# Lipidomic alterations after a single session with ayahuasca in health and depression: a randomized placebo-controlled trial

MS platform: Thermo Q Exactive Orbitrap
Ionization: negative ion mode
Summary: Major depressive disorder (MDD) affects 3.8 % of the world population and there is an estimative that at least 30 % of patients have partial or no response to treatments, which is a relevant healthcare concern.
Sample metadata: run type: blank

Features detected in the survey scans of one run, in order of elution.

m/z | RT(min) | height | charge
202.9968 | 8.43 | 1.0e5 | -
461.2399 | 8.43 | 1.0e5 | -
178.0954 | 8.44 | 1.7e5 | -
271.1191 | 8.44 | 1.5e5 | -
551.3428 | 8.44 | 1.4e5 | -
127.0764 | 8.44 | 1.2e5 | -
299.1865 | 8.44 | 1.1e5 | -
297.2799 | 8.45 | 3.4e5 | -
563.2348 | 8.45 | 2.7e5 | -
841.5780 | 8.45 | 1.9e5 | -
624.2360 | 8.45 | 1.7e5 | -
676.2921 | 8.45 | 1.4e5 | -
731.4775 | 8.45 | 1.3e5 | -
163.0399 | 8.45 | 1.2e5 | -
687.5422 | 8.45 | 1.2e5 | -
433.3156 | 8.45 | 1.1e5 | -
159.1026 | 8.45 | 1.1e5 | -
298.2467 | 8.45 | 1.0e5 | -
165.0407 | 8.45 | 1.0e5 | -
216.9918 | 8.46 | 3.1e5 | -
224.9929 | 8.46 | 1.7e5 | -
173.0456 | 8.46 | 1.6e5 | -
327.2540 | 8.46 | 1.5e5 | -
274.9620 | 8.46 | 1.5e5 | -
259.1553 | 8.46 | 1.2e5 | -
378.0593 | 8.48 | 1.7e5 | -
203.9906 | 8.48 | 1.7e5 | -
141.0226 | 8.49 | 2.9e5 | -
465.2533 | 8.49 | 2.7e5 | -
217.0137 | 8.49 | 2.6e5 | -
418.9137 | 8.49 | 1.9e5 | -
629.3005 | 8.49 | 1.8e5 | -
478.3256 | 8.49 | 1.8e5 | -
592.3213 | 8.49 | 1.8e5 | -
217.1081 | 8.49 | 1.6e5 | -
271.2281 | 8.49 | 1.6e5 | -
377.0036 | 8.49 | 1.4e5 | -
320.9971 | 8.49 | 1.3e5 | -
616.2720 | 8.49 | 1.3e5 | -
200.9452 | 8.49 | 1.2e5 | -
126.9871 | 8.49 | 1.2e5 | -
413.2215 | 8.49 | 1.1e5 | -
411.3484 | 8.50 | 1.7e5 | -
621.2626 | 8.50 | 1.7e5 | -
173.0818 | 8.50 | 1.6e5 | -
441.0181 | 8.50 | 1.5e5 | -
112.9823 | 8.50 | 1.4e5 | -
431.2276 | 8.50 | 1.3e5 | -
387.3296 | 8.50 | 1.2e5 | -
255.9489 | 8.50 | 9.4e4 | -
517.2798 | 8.51 | 1.8e5 | -
360.0168 | 8.51 | 9.3e4 | -
141.0225 | 8.52 | 3.3e5 | -
446.2607 | 8.52 | 1.7e5 | -
517.3011 | 8.52 | 1.7e5 | -
359.2078 | 8.52 | 1.6e5 | -
224.0232 | 8.52 | 1.4e5 | -
162.0196 | 8.52 | 1.3e5 | -
423.3841 | 8.54 | 3.5e5 | -
465.0327 | 8.54 | 3.1e5 | -
253.2173 | 8.54 | 2.6e5 | -
434.8610 | 8.54 | 2.4e5 | -
647.5112 | 8.54 | 2.3e5 | -
586.3348 | 8.54 | 1.7e5 | -
466.5778 | 8.54 | 1.5e5 | -
148.9700 | 8.54 | 1.4e5 | -
221.9993 | 8.54 | 1.4e5 | -
156.0050 | 8.54 | 1.2e5 | -
217.0137 | 8.55 | 3.2e5 | -
203.0296 | 8.55 | 2.3e5 | -
360.9769 | 8.55 | 1.9e5 | -
141.0615 | 8.55 | 1.7e5 | -
537.4874 | 8.55 | 1.5e5 | -
445.2670 | 8.56 | 2.9e5 | -
495.4420 | 8.56 | 1.5e5 | -
300.2627 | 8.56 | 1.4e5 | -
169.0170 | 8.56 | 1.1e5 | -
474.8522 | 8.56 | 9.8e4 | -
270.2522 | 8.57 | 2.2e5 | -
173.1182 | 8.57 | 1.6e5 | -
393.2673 | 8.57 | 1.5e5 | -
291.0078 | 8.57 | 1.3e5 | -
203.9827 | 8.57 | 1.3e5 | -
816.5759 | 8.57 | 1.1e5 | -
285.2707 | 8.59 | 2.0e5 | -
248.0798 | 8.59 | 1.8e5 | -
408.2863 | 8.59 | 1.2e5 | -
509.3584 | 8.60 | 3.6e5 | -
203.0292 | 8.60 | 1.7e5 | -
627.3428 | 8.60 | 1.4e5 | -
564.2773 | 8.60 | 1.3e5 | -
459.2621 | 8.60 | 1.3e5 | -
337.2360 | 8.61 | 3.6e5 | -
460.3307 | 8.61 | 2.1e5 | -
855.5930 | 8.61 | 2.0e5 | -
694.2479 | 8.61 | 1.6e5 | -
845.6755 | 8.61 | 1.5e5 | -
259.1188 | 8.61 | 1.4e5 | -
336.9521 | 8.61 | 1.2e5 | -
448.9974 | 8.61 | 1.1e5 | -
223.0274 | 8.61 | 9.8e4 | -
245.1393 | 8.61 | 8.4e4 | -
387.0259 | 8.62 | 3.0e5 | -
387.2031 | 8.62 | 1.9e5 | -
438.2779 | 8.62 | 1.7e5 | -
437.0255 | 8.62 | 1.4e5 | -
315.1449 | 8.63 | 1.9e5 | -
431.2274 | 8.63 | 1.5e5 | -
285.2072 | 8.63 | 1.5e5 | -
186.1136 | 8.63 | 1.4e5 | -
225.1134 | 8.63 | 1.4e5 | -
605.2505 | 8.63 | 1.3e5 | -
137.0245 | 8.63 | 1.1e5 | -
391.3157 | 8.64 | 3.4e5 | -
691.3402 | 8.64 | 1.7e5 | -
201.0769 | 8.64 | 1.7e5 | -
100.9336 | 8.64 | 1.3e5 | -
421.3093 | 8.66 | 2.4e5 | -
358.9456 | 8.66 | 2.3e5 | -
660.5535 | 8.66 | 2.0e5 | -
625.2871 | 8.66 | 1.8e5 | -
345.1554 | 8.66 | 1.7e5 | -
394.9808 | 8.66 | 1.5e5 | -
510.3530 | 8.66 | 1.3e5 | -
699.4691 | 8.66 | 1.2e5 | -
471.2606 | 8.66 | 1.2e5 | -
501.2679 | 8.66 | 1.1e5 | -
216.9918 | 8.67 | 3.5e5 | -
391.3050 | 8.67 | 3.2e5 | -
336.9642 | 8.67 | 1.7e5 | -
485.2139 | 8.67 | 1.7e5 | -
301.1655 | 8.67 | 1.3e5 | -
112.0016 | 8.68 | 2.2e5 | -
200.1737 | 8.68 | 1.7e5 | -
116.4532 | 8.68 | 1.2e5 | -
325.3113 | 8.69 | 3.6e5 | -
465.5829 | 8.69 | 3.4e5 | -
242.1762 | 8.69 | 3.0e5 | -
331.1398 | 8.69 | 1.8e5 | -
509.3156 | 8.69 | 1.6e5 | -
227.1290 | 8.69 | 1.5e5 | -
243.1602 | 8.69 | 1.5e5 | -
291.0074 | 8.69 | 1.4e5 | -
156.0049 | 8.69 | 1.4e5 | -
279.0392 | 8.69 | 1.1e5 | -
192.1395 | 8.69 | 8.9e4 | -
604.2525 | 8.70 | 3.3e5 | -
717.4622 | 8.70 | 2.4e5 | -
449.0990 | 8.70 | 1.7e5 | -
377.0035 | 8.70 | 1.7e5 | -
203.9826 | 8.70 | 1.6e5 | -
360.9772 | 8.70 | 1.5e5 | -
839.5741 | 8.70 | 1.5e5 | -
127.0400 | 8.70 | 1.4e5 | -
360.0169 | 8.70 | 1.3e5 | -
663.5285 | 8.70 | 1.3e5 | -
515.2810 | 8.72 | 2.8e5 | -
621.2078 | 8.72 | 2.6e5 | -
257.1033 | 8.72 | 2.5e5 | -
434.9326 | 8.72 | 2.3e5 | -
241.1446 | 8.72 | 2.1e5 | -
913.5558 | 8.72 | 2.1e5 | -
616.2716 | 8.72 | 2.0e5 | -
603.3065 | 8.72 | 1.8e5 | -
168.0196 | 8.72 | 1.7e5 | -
357.1915 | 8.72 | 1.5e5 | -
691.3388 | 8.72 | 1.4e5 | -
372.3039 | 8.73 | 2.6e5 | -
640.2653 | 8.73 | 2.5e5 | -
327.1804 | 8.73 | 2.2e5 | -
375.1664 | 8.73 | 1.8e5 | -
156.9984 | 8.73 | 1.8e5 | -
314.9154 | 8.73 | 1.7e5 | -
517.2801 | 8.73 | 1.6e5 | -
255.9488 | 8.73 | 1.4e5 | -
548.2966 | 8.73 | 1.4e5 | -
344.9984 | 8.73 | 9.8e4 | -
521.2772 | 8.74 | 3.6e5 | -
283.1916 | 8.74 | 1.8e5 | -
466.5795 | 8.74 | 1.7e5 | -
364.9855 | 8.74 | 1.7e5 | -
637.3052 | 8.74 | 1.5e5 | -
390.9144 | 8.74 | 1.4e5 | -
168.0301 | 8.74 | 1.1e5 | -
139.0231 | 8.74 | 1.0e5 | -
465.0318 | 8.75 | 3.8e5 | -
545.2833 | 8.75 | 3.7e5 | -
595.2760 | 8.75 | 3.4e5 | -
846.6222 | 8.75 | 3.2e5 | -
397.3517 | 8.75 | 2.7e5 | -
621.2623 | 8.75 | 2.4e5 | -
793.5681 | 8.75 | 2.3e5 | -
239.1287 | 8.75 | 2.0e5 | -
675.5423 | 8.75 | 2.0e5 | -
433.3166 | 8.75 | 1.9e5 | -
421.3000 | 8.75 | 1.7e5 | -
298.1565 | 8.75 | 1.7e5 | -
123.9020 | 8.75 | 1.6e5 | -
173.0819 | 8.75 | 1.4e5 | -
931.5660 | 8.75 | 1.4e5 | -
